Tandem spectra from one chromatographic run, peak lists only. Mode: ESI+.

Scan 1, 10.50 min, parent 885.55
475.2039 8
501.2327 10
519.2338 9
546.2268 14
547.2341 100
548.2370 26
549.2490 8
579.2230 54
607.2544 32
608.2613 13

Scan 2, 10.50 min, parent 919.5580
420.2318 26
475.2129 33
477.2715 55
491.2452 100
503.2460 41
518.2313 49
519.2805 60
535.2655 40
549.2525 23
563.2669 75

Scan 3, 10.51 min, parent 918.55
475.2117 35
477.2728 49
491.2455 100
503.2456 60
518.2318 51
519.2782 66
531.2396 28
535.2651 43
563.2672 79
607.2560 37

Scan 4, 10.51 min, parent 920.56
475.2104 40
477.2748 41
491.2451 100
492.2499 54
503.2473 46
518.2303 47
519.2736 48
535.2656 45
563.2664 69
564.2704 36

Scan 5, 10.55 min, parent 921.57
476.2153 55
491.2461 51
492.2502 71
504.2523 56
518.2324 70
519.2303 100
536.2518 42
536.2648 44
563.2679 38
564.2715 74

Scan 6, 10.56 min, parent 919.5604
420.2320 42
475.2127 38
491.2455 60
503.2477 50
518.2324 100
519.2754 28
535.2383 43
549.2504 23
563.2673 63
651.2830 26

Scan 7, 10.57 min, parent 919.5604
420.2307 41
475.2108 42
476.2113 33
491.2437 57
503.2447 49
518.2308 100
519.2341 41
535.2632 35
563.2656 57
564.2693 38

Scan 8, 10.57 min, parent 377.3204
57.0706 16
69.0705 100
81.0703 22
83.0860 24
95.0858 5
109.1015 7
157.1011 8
183.1166 6
251.1793 7
252.1869 10

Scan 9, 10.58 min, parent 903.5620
503.2478 28
515.2459 33
519.2397 26
531.2403 100
547.2334 75
559.2348 34
575.2281 26
591.2614 30
625.3036 30
825.5319 29

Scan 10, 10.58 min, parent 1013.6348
507.2407 5
577.2859 6
579.2982 8
601.2809 11
602.2886 6
675.3185 97
676.3203 15
734.3320 26
735.3394 100
736.3419 16

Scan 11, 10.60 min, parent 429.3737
57.0706 19
71.0861 15
85.1016 8
95.0860 9
149.0962 10
163.1117 15
165.0911 100
177.0911 13
191.1068 13
205.1226 15

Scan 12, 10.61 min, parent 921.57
476.2100 41
492.2482 50
504.2488 53
518.2301 53
519.2296 75
531.2393 56
532.2429 100
560.2381 44
564.2698 50
592.2641 47

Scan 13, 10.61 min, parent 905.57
460.2237 58
461.2290 64
493.2585 31
519.2382 30
520.2429 46
531.2390 29
532.2428 48
548.2313 40
826.5341 100
827.5375 61

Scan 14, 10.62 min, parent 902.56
459.2181 26
460.2267 62
473.2353 25
492.2544 43
519.2405 50
531.2406 42
533.2569 22
547.2305 39
591.2617 54
825.5331 100

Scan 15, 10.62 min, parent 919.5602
476.2634 17
485.2334 28
503.2445 29
513.2286 17
515.2441 29
518.2316 21
531.2394 100
532.2424 20
559.2342 53
591.2602 47

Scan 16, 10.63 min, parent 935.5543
476.2610 8
492.2518 5
503.2454 100
504.2500 19
519.2423 5
520.2480 11
547.2338 8
606.2850 11
607.2571 9

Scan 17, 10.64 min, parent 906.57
460.2236 47
461.2286 75
462.2328 53
493.2568 38
494.2600 33
520.2429 46
521.2466 44
533.2480 24
827.5386 100
828.5415 44

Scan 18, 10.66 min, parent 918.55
476.2610 15
485.2345 21
503.2453 36
504.2536 10
513.2293 16
515.2452 30
531.2400 100
559.2349 49
591.2612 43
659.2871 11

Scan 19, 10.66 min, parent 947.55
472.2261 32
473.2349 32
475.2115 33
532.2473 44
535.2314 39
563.2587 40
565.1601 34
591.2620 100
609.2703 34
619.2562 41

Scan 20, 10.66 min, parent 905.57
460.2241 92
461.2288 100
462.2334 35
492.2531 37
493.2557 63
519.2385 39
520.2424 66
521.2476 31
826.5344 86
827.5374 51

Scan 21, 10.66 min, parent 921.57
486.2392 24
504.2488 23
515.2427 22
516.2476 29
531.2393 53
532.2424 100
533.2459 30
559.2339 26
560.2370 50
592.2636 43

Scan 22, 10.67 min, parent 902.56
459.2172 30
460.2256 100
473.2340 25
492.2524 67
505.2209 30
519.2388 63
531.2391 22
533.2550 21
635.2861 21
825.5311 64

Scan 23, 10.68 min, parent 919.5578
476.2603 16
485.2346 22
503.2453 25
504.2515 14
513.2294 16
515.2452 30
531.2401 100
532.2436 18
559.2349 53
591.2614 44

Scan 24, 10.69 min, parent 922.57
505.2524 29
515.2382 31
516.2466 33
531.2385 39
532.2416 100
533.2448 91
560.2360 47
561.2397 51
592.2623 40
593.2654 45

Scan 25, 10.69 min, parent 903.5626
459.2193 28
460.2263 100
461.2316 30
492.2533 64
505.2213 31
519.2401 58
520.2453 26
531.2401 34
533.2565 21
825.5327 54

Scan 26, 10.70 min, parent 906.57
460.2246 49
461.2290 83
462.2335 59
505.2228 65
506.2265 55
520.2426 47
521.2471 45
539.2296 47
540.2366 100
827.5389 57

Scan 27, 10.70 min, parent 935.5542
476.2603 8
503.2453 100
504.2496 21
519.2409 7
520.2471 13
547.2339 10
606.2849 10
607.2552 9

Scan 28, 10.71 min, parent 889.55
487.2100 15
505.2215 17
517.2214 19
533.2148 100
534.2278 13
534.2430 14
551.2263 12
561.2114 21
593.2526 20
594.2775 16

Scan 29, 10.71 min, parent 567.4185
69.0703 41
81.0701 45
95.0857 66
107.0854 53
119.0853 56
121.1009 68
133.1009 46
145.1012 48
191.1423 42
205.1582 100

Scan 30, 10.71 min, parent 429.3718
57.0704 18
71.0860 13
85.1014 7
95.0857 6
149.0957 10
163.1113 16
165.0906 100
177.0906 13
191.1061 14
205.1219 13

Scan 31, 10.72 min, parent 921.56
477.2630 28
503.2436 25
504.2485 40
516.2478 27
531.2393 58
532.2424 100
533.2457 29
559.2344 25
560.2371 53
592.2637 49

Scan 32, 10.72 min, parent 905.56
460.2234 45
461.2287 45
505.2230 76
506.2260 31
523.2335 31
532.2427 42
539.2289 55
540.2365 100
567.2218 37
826.5350 34

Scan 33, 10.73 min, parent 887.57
459.2165 19
473.2333 15
505.2215 17
533.2546 95
534.2571 25
549.2520 34
592.2666 41
593.2748 100
594.2788 21
609.2705 22

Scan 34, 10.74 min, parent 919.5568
465.2270 18
476.2574 28
485.2326 20
503.2434 56
504.2486 21
515.2436 26
531.2382 100
532.2413 21
559.2325 48
591.2589 46

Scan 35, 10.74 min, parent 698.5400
203.1037 5
239.1248 26
240.1279 5
317.1715 100
318.1750 23

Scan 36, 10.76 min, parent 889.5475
487.2124 15
505.2229 15
517.2233 17
533.2181 100
534.2199 16
543.2033 5
551.2281 8
561.2130 20
593.2381 18
611.2493 5

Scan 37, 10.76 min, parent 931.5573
519.2407 25
531.2385 28
547.2335 44
565.2450 22
575.2280 33
591.2601 15
592.2628 21
593.2449 13
607.2545 100
608.2581 17

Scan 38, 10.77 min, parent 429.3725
57.0706 19
71.0862 14
85.1017 8
95.0860 10
149.0963 11
163.1119 15
165.0912 100
177.0913 15
191.1069 12
205.1226 14

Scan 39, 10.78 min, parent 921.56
477.2632 34
503.2437 34
504.2479 64
516.2474 27
531.2388 56
532.2420 100
533.2451 28
560.2368 47
591.2603 27
592.2630 52

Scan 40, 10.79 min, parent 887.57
459.2180 18
533.2565 82
534.2596 18
549.2532 37
592.2690 34
593.2769 100
594.2799 19
609.2710 23
827.5479 18
887.5690 18

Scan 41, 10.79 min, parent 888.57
487.2112 14
505.2239 18
517.2228 15
533.2162 100
534.2595 8
551.2285 7
561.2137 23
592.2701 6
593.2628 21
594.2815 10

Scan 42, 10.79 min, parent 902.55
459.2173 45
473.2340 86
487.2519 37
503.2449 74
515.2450 95
531.2391 56
559.2344 26
575.2664 100
591.2607 32
825.5317 95

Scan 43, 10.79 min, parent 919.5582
476.2585 32
485.2336 21
503.2442 61
504.2507 29
515.2447 27
531.2391 100
532.2432 19
545.2549 14
559.2339 47
591.2602 61

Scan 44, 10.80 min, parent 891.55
488.2185 14
505.2229 11
506.2270 16
518.2267 17
533.2182 55
534.2213 100
535.2242 29
561.2131 12
562.2165 20
594.2419 17

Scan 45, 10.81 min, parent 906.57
460.2201 50
473.2326 46
474.2364 96
475.2400 78
488.2545 47
516.2471 89
517.2504 83
576.2686 91
577.2712 100
827.5371 82

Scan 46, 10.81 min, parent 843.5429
477.2644 5
491.2067 8
492.2140 5
503.2442 100
504.2476 20
521.2551 28
522.2570 5
537.2508 7
565.2449 31
566.2481 7

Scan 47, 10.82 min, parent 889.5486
487.2105 16
505.2227 17
517.2215 16
533.2164 100
534.2296 13
534.2434 13
561.2140 22
593.2524 21
594.2808 22
828.5505 20

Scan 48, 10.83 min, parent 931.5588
475.2085 12
501.2300 12
503.2508 11
519.2413 26
531.2404 23
547.2347 47
565.2443 22
575.2295 34
607.2560 100
608.2583 19

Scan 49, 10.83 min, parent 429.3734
57.0706 19
71.0861 14
85.1017 7
95.0860 8
149.0962 12
163.1117 17
165.0911 100
177.0911 13
191.1069 14
205.1225 14

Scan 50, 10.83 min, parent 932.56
519.2417 31
531.2388 31
547.2352 52
548.2379 33
563.2280 37
565.2456 27
575.2288 37
576.2319 24
607.2557 100
608.2584 65

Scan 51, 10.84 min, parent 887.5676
459.2170 38
473.2331 38
487.2502 22
515.2442 23
533.2549 62
575.2650 39
593.2756 72
827.5460 100
828.5502 33
887.5668 86

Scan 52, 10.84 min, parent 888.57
459.2171 57
473.2329 48
533.2585 82
534.2580 45
575.2650 46
593.2762 100
594.2790 46
827.5462 86
828.5497 98
888.5707 91

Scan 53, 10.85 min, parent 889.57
460.2209 43
474.2363 28
533.2101 57
534.2618 58
576.2693 38
593.2758 42
594.2794 76
828.5504 100
829.5532 59
889.5734 59

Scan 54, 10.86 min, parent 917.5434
507.2415 11
517.2238 94
518.2278 18
535.2347 36
551.2294 47
552.2369 100
553.2411 15
561.2136 36
579.2241 28
621.2345 17

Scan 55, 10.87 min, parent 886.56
459.2188 45
473.2353 32
487.2519 19
515.2455 24
533.2565 70
575.2667 36
592.2695 18
593.2776 77
809.5383 25
827.5488 100

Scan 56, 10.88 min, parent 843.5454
477.2672 5
491.2067 9
492.2126 6
503.2444 100
504.2478 17
521.2550 27
522.2573 5
537.2505 5
565.2447 31
566.2484 6

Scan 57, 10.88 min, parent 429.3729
57.0706 19
71.0860 15
81.0703 8
85.1015 8
149.0961 10
163.1116 15
165.0909 100
177.0910 13
191.1064 13
205.1222 14

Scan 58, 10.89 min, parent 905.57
474.2392 54
516.2507 50
519.2386 41
520.2435 63
547.2313 59
548.2349 100
566.2480 53
576.2732 68
608.2603 44
626.2701 71

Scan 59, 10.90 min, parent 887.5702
459.2170 31
473.2331 27
533.2548 81
549.2500 28
575.2659 33
592.2675 24
593.2760 100
827.5458 80
828.5499 25
887.5674 64

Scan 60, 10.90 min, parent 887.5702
459.2174 36
473.2340 32
533.2562 82
534.2584 42
549.2504 28
593.2758 100
594.2792 52
827.5463 55
828.5510 59
887.5677 43

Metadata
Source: Euphorbiaceae
Instrument: Q-Exactive Plus
Preparation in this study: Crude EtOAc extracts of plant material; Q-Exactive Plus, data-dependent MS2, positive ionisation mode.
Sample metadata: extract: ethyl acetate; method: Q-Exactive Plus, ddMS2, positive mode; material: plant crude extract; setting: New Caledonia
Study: New Caledonian Euphorbiaceae part1
Accession: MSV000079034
